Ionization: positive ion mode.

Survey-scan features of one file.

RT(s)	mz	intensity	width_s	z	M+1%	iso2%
217	437.179	2.6e1	8	-	-	-
218	382.257	1.8e1	3	-	-	-
219	727.221	5.8e1	5	1	33	-
219	521.045	2.4e1	4	-	-	-
220	431.099	3.0e1	4	-	-	-
220	445.239	1.8e1	3	-	-	-
220	114.973	1.3e1	5	-	-	-
221	452.178	4.5e1	3	-	-	-
221	209.162	4.2e1	2	-	-	-
221	147.049	2.9e1	3	-	-	-
221	302.201	1.1e1	3	-	-	-
222	652.151	1.3e1	3	-	-	-
222	263.146	3.1e1	2	-	-	-
223	111.021	2.8e1	23	-	-	-
223	186.972	2.2e1	3	-	-	-
223	130.972	2.7e1	13	-	-	-
224	158.008	1.9e1	12	-	-	-
224	606.314	1.5e1	4	-	-	-
224	457.113	1.7e1	3	-	-	-
224	201.012	1.2e1	3	-	-	-
225	155.005	2.5e1	6	-	-	-
226	407.171	2.6e1	5	-	-	-
226	744.227	2.9e1	4	-	-	-
226	128.957	2.8e1	5	-	-	-
226	667.107	1.3e1	4	-	-	-
227	636.092	2.5e1	4	-	-	-
227	339.553	1.2e1	5	-	-	-
227	114.077	1.1e1	6	-	-	-
227	597.159	5.7e1	5	-	-	-
228	564.153	5.6e1	3	-	-	-
228	1183.294	3.0e1	4	-	-	-
228	1797.401	2.3e1	4	-	-	-
228	615.149	2.0e1	3	-	-	-
228	263.141	1.3e1	4	-	-	-
228	1739.455	1.1e1	3	-	-	-
228	924.647	1.8e1	5	-	-	-
229	680.078	5.4e1	4	-	-	-
229	141.960	5.3e1	5	-	-	-
229	1193.317	1.7e1	5	-	-	-
229	207.069	2.4e1	2	-	-	-
